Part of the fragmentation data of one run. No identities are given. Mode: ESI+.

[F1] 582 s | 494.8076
<MZ>98.983 121.103 149.128 159.939 170.026 174.064 201.860 213.072 216.044 228.126 229.799 233.790 246.800 248.812 271.190 272.804 274.799 278.879 289.790 308.789 318.789 319.789 325.063 361.796 364.830 379.774 381.793 383.798 399.961 408.781 455.921 468.912 469.806 471.794 485.834 489.817</MZ>
<rel_int>103 205 142 178 113 192 152 169 118 132 101 108 185 106 185 99 168 130 120 116 999 142 108 96 142 96 193 116 168 178 106 154 118 250 145 110</rel_int>

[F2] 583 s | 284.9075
<MZ>146.077 166.118 192.876 193.870 194.159 202.866 203.864 215.135 215.889 216.891 217.879 228.115 230.866 232.908 233.902 238.871 241.887 243.853 243.884 244.014 244.882 245.861 245.891 251.911 254.994 257.130 258.885 259.900 261.028 261.894 262.895 263.887 279.902 279.940 281.899 283.276</MZ>
<rel_int>109 80 227 71 97 137 70 74 162 95 152 105 427 116 96 193 121 125 999 91 135 126 75 68 113 117 71 97 109 611 108 298 506 87 164 88</rel_int>

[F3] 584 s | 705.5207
<MZ>101.096 102.103 115.073 115.106 117.089 117.118 173.154 175.132 197.892 231.192 233.176 269.259 273.206 276.949 281.055 287.170 289.195 289.235 291.211 292.289 313.312 349.255 358.132 367.263 371.121 375.068 379.936 392.108 406.291 407.285 409.329 432.082 447.127 573.349 615.741 664.475</MZ>
<rel_int>257 239 522 793 999 280 784 921 227 519 304 212 257 236 200 268 257 179 543 301 200 465 280 158 161 176 253 242 188 170 179 164 194 167 212 173</rel_int>

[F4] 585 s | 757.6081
<MZ>101.066 115.112 117.092 124.088 233.219 253.281 282.939 293.951 313.265 335.209 393.372 406.320 407.996 441.319 516.894 533.463 565.006 642.522 643.325 672.939 674.863 700.653 702.035 706.624 713.172 717.511 727.509 727.998 731.248 740.151 741.815 753.597 753.626 754.653 755.622 757.615</MZ>
<rel_int>28 18 26 13 15 19 13 14 27 23 20 13 15 11 12 16 17 17 11 11 12 13 19 21 13 13 11 23 14 19 13 13 13 19 26 999</rel_int>

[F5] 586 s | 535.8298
<MZ>172.859 202.817 254.243 262.854 273.791 274.801 282.281 287.834 299.304 304.090 307.799 316.797 318.749 318.790 319.795 337.102 353.162 363.787 364.781 381.802 397.853 406.789 408.775 422.816 426.800 453.788 469.801 471.793 487.809 489.804 490.799 491.811 494.819 507.821 508.827 513.980</MZ>
<rel_int>182 128 119 130 272 128 447 144 174 132 147 235 108 499 122 106 105 511 120 339 137 161 126 141 287 185 296 570 219 999 161 290 128 108 105 118</rel_int>

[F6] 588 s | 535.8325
<MZ>98.102 119.954 172.861 186.019 218.910 228.779 260.862 274.803 282.271 289.795 298.288 299.308 318.792 320.797 336.807 339.994 353.079 363.794 371.107 379.789 381.803 399.945 408.787 426.796 447.831 455.784 471.793 483.033 487.811 489.806 490.806 491.812 494.803 512.825 517.439 530.875</MZ>
<rel_int>114 102 127 105 178 105 98 513 327 125 166 116 914 113 128 107 139 514 100 190 339 102 417 237 111 100 433 125 272 999 149 153 124 290 111 120</rel_int>

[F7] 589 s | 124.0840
<MZ>78.023 96.043 116.969 124.085</MZ>
<rel_int>9 11 7 999</rel_int>

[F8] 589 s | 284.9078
<MZ>98.956 116.972 126.968 153.041 156.963 174.863 184.008 192.881 202.864 203.898 204.860 214.240 215.884 215.998 217.899 228.113 228.865 230.878 232.870 233.891 235.903 238.878 243.882 245.873 251.908 257.924 261.891 262.132 262.887 279.904 281.898</MZ>
<rel_int>113 210 180 162 65 160 235 201 498 237 237 86 377 117 185 117 151 126 126 253 237 113 999 262 198 142 485 43 295 162 115</rel_int>

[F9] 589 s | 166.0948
<MZ>125.081</MZ>
<rel_int>999</rel_int>

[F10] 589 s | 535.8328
<MZ>116.971 173.859 190.872 229.800 245.815 247.146 251.882 253.873 274.800 276.806 281.297 282.277 291.797 316.802 318.791 319.798 334.810 337.798 340.033 363.793 381.798 408.781 426.802 444.819 453.782 453.886 470.807 471.756 471.793 472.744 487.810 488.032 489.803 490.804 491.809 512.828</MZ>
<rel_int>224 261 153 167 153 141 139 196 569 149 324 190 145 149 249 273 204 188 153 169 251 216 347 139 306 153 145 143 281 145 422 241 999 304 298 334</rel_int>

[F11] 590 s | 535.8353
<MZ>90.979 156.986 218.866 245.794 270.949 272.798 274.799 275.794 281.300 282.275 290.785 292.062 318.793 319.804 332.802 333.069 336.801 337.807 363.787 364.776 381.795 398.783 408.773 426.795 453.774 454.795 471.802 472.794 473.812 487.793 489.808 490.795 492.812 507.801 512.822 525.537</MZ>
<rel_int>251 261 235 235 271 480 271 268 306 999 322 332 835 400 271 242 438 364 979 242 416 235 532 448 335 284 915 387 242 538 786 483 290 251 432 309</rel_int>

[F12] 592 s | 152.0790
<MZ>110.068 152.079</MZ>
<rel_int>536 999</rel_int>

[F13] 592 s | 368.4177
<MZ>154.024 180.871 186.942 228.107 244.159 250.962 262.122 292.986 307.008 345.893 355.068</MZ>
<rel_int>980 597 421 637 451 744 597 999 774 147 480</rel_int>

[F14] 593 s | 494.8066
<MZ>123.053 186.107 223.995 229.804 245.817 246.809 261.788 274.801 303.872 313.052 316.795 318.800 319.090 319.228 319.336 319.796 320.774 328.043 328.919 337.819 342.061 363.787 367.012 406.783 421.776 451.799 453.778 465.778 471.789 475.406 476.403 478.815 487.805 489.802 490.809 494.809</MZ>
<rel_int>251 260 190 237 196 312 231 689 251 210 228 330 280 205 213 394 196 257 190 231 245 184 190 199 266 196 637 298 479 234 187 231 555 999 371 202</rel_int>

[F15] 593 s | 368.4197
<MZ>98.071 107.091 125.083 166.096 184.109 228.111 234.877 251.152 310.312 322.216 328.118 365.038 365.851 368.422</MZ>
<rel_int>92 136 114 93 82 60 72 23 108 74 64 111 56 999</rel_int>

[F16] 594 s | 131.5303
<MZ>86.069 101.030 103.971 111.017 112.011 116.971 118.963 121.969 124.965 126.969</MZ>
<rel_int>357 80 273 999 445 353 424 491 285 479</rel_int>

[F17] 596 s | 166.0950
<MZ>83.060 111.071 124.088 125.082 126.101 148.080 149.075</MZ>
<rel_int>974 660 999 966 576 822 822</rel_int>

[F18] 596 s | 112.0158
<MZ>111.060 111.090 112.025 112.048 112.090</MZ>
<rel_int>58 999 22 36 146</rel_int>

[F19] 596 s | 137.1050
<MZ>96.079 109.075 137.107</MZ>
<rel_int>160 91 999</rel_int>

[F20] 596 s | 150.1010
<MZ>90.970 91.052 110.083 122.093 133.070 134.068 150.098</MZ>
<rel_int>53 66 75 185 174 126 999</rel_int>

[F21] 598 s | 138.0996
<MZ>95.969 96.979 98.058 99.942 102.950 109.937 115.965 116.968 117.955 119.958 126.960 127.970 134.956 135.968 138.096</MZ>
<rel_int>56 244 310 713 230 366 999 619 628 253 488 389 225 258 788</rel_int>

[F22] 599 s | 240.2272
<MZ>113.961 125.131 127.039 151.144 187.004 195.143 198.214 199.086 210.912 226.871 226.939 232.959 240.230</MZ>
<rel_int>93 74 110 99 82 62 171 98 66 102 70 133 999</rel_int>

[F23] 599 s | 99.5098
<MZ>74.966 77.997 78.992 87.001 88.002 88.999 90.004 90.946 93.000 94.947 97.006 97.989 98.005</MZ>
<rel_int>93 340 154 458 729 443 180 334 229 213 999 132 141</rel_int>

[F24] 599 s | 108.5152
<MZ>86.002 87.003 90.943 96.008 97.947 98.014 98.865 98.968 99.067</MZ>
<rel_int>554 999 396 540 607 477 108 90 144</rel_int>

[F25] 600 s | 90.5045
<MZ>77.997 78.997 79.993 82.004 83.997 87.001 87.107 88.000 88.999</MZ>
<rel_int>129 469 202 303 310 999 199 979 955</rel_int>

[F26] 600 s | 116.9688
<MZ>75.947 95.007 97.968 105.929 107.017 108.957 113.962 116.970</MZ>
<rel_int>418 597 726 384 742 828 674 999</rel_int>

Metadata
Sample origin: Homo sapiens
Acquired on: maXis
Study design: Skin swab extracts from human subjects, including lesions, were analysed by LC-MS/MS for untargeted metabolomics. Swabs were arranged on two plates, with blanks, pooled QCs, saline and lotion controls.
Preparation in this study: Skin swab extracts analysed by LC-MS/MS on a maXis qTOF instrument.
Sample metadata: material: skin swab extract
Project: skin swabs
